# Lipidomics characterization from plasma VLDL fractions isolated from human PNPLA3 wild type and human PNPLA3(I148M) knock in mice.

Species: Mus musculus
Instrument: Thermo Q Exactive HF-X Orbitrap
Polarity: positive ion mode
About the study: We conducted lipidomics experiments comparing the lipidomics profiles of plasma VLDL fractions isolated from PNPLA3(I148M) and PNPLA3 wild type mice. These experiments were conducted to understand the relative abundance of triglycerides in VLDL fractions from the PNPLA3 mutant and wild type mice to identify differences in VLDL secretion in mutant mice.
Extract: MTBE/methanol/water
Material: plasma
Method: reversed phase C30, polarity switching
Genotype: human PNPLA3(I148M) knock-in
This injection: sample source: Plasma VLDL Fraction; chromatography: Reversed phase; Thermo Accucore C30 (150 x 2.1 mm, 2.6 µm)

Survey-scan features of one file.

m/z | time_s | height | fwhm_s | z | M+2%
316.1509 | 1528 | 2.7e5 | 15 | - | -
353.2658 | 1528 | 2.3e5 | 5 | - | -
259.0699 | 1528 | 2.1e5 | 12 | - | -
384.2867 | 1528 | 2.1e5 | 12 | - | -
283.0801 | 1528 | 1.6e5 | 13 | - | -
292.1514 | 1529 | 4.2e5 | 13 | - | -
305.2082 | 1529 | 3.8e5 | 14 | - | -
217.1658 | 1529 | 2.5e5 | 23 | - | -
281.2080 | 1529 | 2.4e5 | 18 | - | -
220.1556 | 1529 | 2.4e5 | 6 | - | -
321.1781 | 1529 | 2.4e5 | 12 | - | -
254.1974 | 1529 | 2.1e5 | 15 | - | -
271.2126 | 1529 | 2.1e5 | 12 | - | -
303.2289 | 1529 | 1.8e5 | 13 | - | -
319.2603 | 1529 | 1.3e5 | 22 | - | -
207.1493 | 1529 | 1.3e5 | 6 | - | -
275.1613 | 1530 | 4.0e5 | 25 | - | -
273.1921 | 1530 | 3.5e5 | 22 | - | -
247.1765 | 1530 | 2.0e5 | 12 | - | -
381.2604 | 1530 | 1.7e5 | 13 | - | -
333.2144 | 1530 | 1.6e5 | 8 | - | -
231.1814 | 1530 | 1.5e5 | 11 | - | -
225.2070 | 1530 | 1.4e5 | 9 | - | -
259.1876 | 1530 | 3.4e5 | 12 | - | -
351.1886 | 1530 | 1.5e5 | 15 | - | -
294.1550 | 1530 | 1.4e5 | 15 | - | -
435.2212 | 1530 | 1.4e5 | 10 | - | -
284.2076 | 1530 | 1.3e5 | 5 | - | -
216.1456 | 1531 | 2.4e5 | 29 | - | -
360.1579 | 1532 | 2.2e5 | 15 | - | -
383.2514 | 1532 | 1.7e5 | 13 | - | -
424.3628 | 1532 | 1.0e5 | 8 | - | -
288.1776 | 1533 | 3.9e5 | 15 | - | -
240.1822 | 1533 | 3.2e5 | 28 | - | -
291.2178 | 1533 | 2.6e5 | 25 | - | -
230.1612 | 1533 | 2.2e5 | 17 | - | -
305.2336 | 1533 | 1.7e5 | 12 | - | -
268.2212 | 1533 | 1.4e5 | 14 | - | -
326.1932 | 1533 | 1.0e5 | 13 | - | -
325.2344 | 1534 | 2.6e5 | 29 | - | -
228.1899 | 1534 | 1.9e5 | 20 | - | -
259.1300 | 1534 | 1.3e5 | 13 | - | -
324.2138 | 1534 | 1.1e5 | 15 | - | -
415.3028 | 1534 | 9.7e4 | 21 | - | -
359.2149 | 1535 | 2.7e5 | 13 | - | -
225.1104 | 1535 | 1.7e5 | 14 | - | -
260.1833 | 1535 | 1.5e5 | 14 | - | -
248.1616 | 1536 | 2.2e5 | 14 | - | -
225.1541 | 1536 | 2.1e5 | 14 | - | -
244.0857 | 1536 | 1.4e5 | 13 | - | -
373.2313 | 1536 | 1.0e5 | 13 | - | -
263.2230 | 1536 | 9.7e4 | 12 | - | -
274.1655 | 1537 | 2.0e5 | 18 | - | -
214.1663 | 1537 | 1.9e5 | 17 | - | -
272.1834 | 1537 | 1.8e5 | 15 | - | -
345.1778 | 1537 | 1.1e5 | 14 | - | -
308.1267 | 1537 | 1.0e5 | 13 | - | -
231.1563 | 1537 | 1.0e5 | 14 | - | -
350.1934 | 1537 | 9.6e4 | 7 | - | -
301.1979 | 1538 | 2.2e5 | 21 | - | -
314.1931 | 1538 | 2.1e5 | 15 | - | -
225.1960 | 1538 | 1.7e5 | 17 | - | -
385.2306 | 1538 | 1.4e5 | 10 | - | -
214.0499 | 1538 | 1.2e5 | 27 | - | -
225.0551 | 1538 | 1.2e5 | 29 | - | -
208.1445 | 1538 | 1.2e5 | 17 | - | -
302.1932 | 1539 | 3.7e5 | 17 | - | -
294.1671 | 1539 | 2.8e5 | 17 | - | -
285.2032 | 1539 | 2.0e5 | 25 | - | -
261.1666 | 1539 | 1.7e5 | 7 | - | -
204.0552 | 1539 | 1.4e5 | 24 | - | -
293.2446 | 1539 | 1.1e5 | 16 | - | -
225.1814 | 1539 | 4.2e5 | 18 | - | -
296.1829 | 1539 | 1.5e5 | 19 | - | -
212.1139 | 1539 | 1.4e5 | 20 | - | -
208.1554 | 1539 | 1.1e5 | 23 | - | -
367.2202 | 1540 | 1.8e5 | 24 | - | -
221.1511 | 1540 | 1.1e5 | 22 | - | -
291.1123 | 1541 | 1.3e5 | 44 | - | -
241.1224 | 1541 | 9.5e4 | 11 | - | -
351.1285 | 1542 | 4.4e5 | 23 | - | -
227.0905 | 1542 | 3.9e5 | 21 | - | -
247.0497 | 1542 | 3.1e5 | 25 | - | -
220.0696 | 1542 | 2.8e5 | 20 | - | -
316.0016 | 1542 | 2.7e5 | 24 | - | -
399.2446 | 1542 | 1.7e5 | 15 | - | -
246.0519 | 1542 | 1.2e5 | 26 | - | -
321.0360 | 1542 | 1.1e5 | 28 | - | -
242.1612 | 1543 | 4.1e5 | 39 | - | -
228.0735 | 1543 | 2.0e5 | 24 | - | -
237.1461 | 1543 | 1.0e5 | 25 | - | -
570.4582 | 1543 | 1.0e5 | 17 | - | -
201.0085 | 1544 | 1.4e5 | 10 | - | -
294.1110 | 1545 | 3.8e5 | 20 | - | -
250.1038 | 1546 | 2.2e5 | 18 | - | -
239.1609 | 1546 | 1.6e5 | 34 | - | -
226.0498 | 1546 | 1.3e5 | 32 | - | -
419.1160 | 1546 | 1.2e5 | 29 | - | -
337.2096 | 1546 | 1.0e5 | 18 | - | -
296.9706 | 1547 | 2.6e5 | 24 | - | -
296.1092 | 1547 | 1.9e5 | 20 | - | -
376.1641 | 1547 | 1.5e5 | 18 | - | -
307.0314 | 1547 | 1.4e5 | 55 | - | -
255.9441 | 1547 | 9.8e4 | 25 | - | -
353.1237 | 1548 | 1.8e5 | 24 | - | -
323.9315 | 1548 | 1.8e5 | 31 | - | -
225.0656 | 1554 | 4.0e5 | 38 | - | -
255.1119 | 1555 | 1.2e5 | 23 | - | -
224.0679 | 1556 | 2.2e5 | 37 | - | -
223.0150 | 1559 | 2.0e5 | 21 | - | -
291.0574 | 1564 | 1.2e5 | 46 | - | -
371.1699 | 1567 | 1.5e5 | 44 | - | -
419.1707 | 1577 | 1.1e5 | 31 | - | -
417.1756 | 1580 | 2.6e5 | 43 | 1 | -
227.0099 | 1601 | 1.4e5 | 82 | - | -
526.4317 | 1621 | 2.8e5 | 4 | - | -
305.1570 | 1621 | 2.0e5 | 6 | - | -
570.4582 | 1621 | 2.0e5 | 5 | - | -
415.3032 | 1621 | 1.4e5 | 5 | - | -
443.3345 | 1621 | 1.3e5 | 5 | - | -
349.1836 | 1621 | 1.1e5 | 11 | - | -
443.3346 | 1653 | 1.7e5 | 6 | - | -
305.1569 | 1653 | 1.6e5 | 4 | - | -
415.3031 | 1653 | 1.6e5 | 5 | - | -
399.3079 | 1653 | 1.1e5 | 7 | - | -
305.1570 | 1672 | 4.3e5 | 4 | - | -
371.2768 | 1672 | 3.9e5 | 4 | - | -
443.3342 | 1672 | 3.4e5 | 3 | - | -
352.3209 | 1672 | 3.4e5 | 4 | - | -
415.3031 | 1672 | 3.0e5 | 5 | - | -
205.1449 | 1672 | 2.6e5 | 4 | - | -
429.3188 | 1672 | 2.1e5 | 5 | - | -
349.1834 | 1672 | 2.1e5 | 7 | - | -
496.4207 | 1672 | 2.0e5 | 5 | - | -
286.0245 | 1672 | 1.6e5 | 4 | - | -
681.6509 | 1672 | 1.6e5 | 4 | - | -
298.2740 | 1672 | 1.6e5 | 5 | - | -
211.1441 | 1672 | 1.5e5 | 4 | - | -
223.9885 | 1672 | 1.5e5 | 4 | - | -
452.3946 | 1672 | 1.4e5 | 4 | - | -
266.2227 | 1672 | 1.4e5 | 4 | - | -
723.6009 | 1672 | 1.0e5 | 6 | - | -
372.3471 | 1672 | 1.0e5 | 4 | - | -
400.3216 | 1672 | 9.4e4 | 6 | - | -
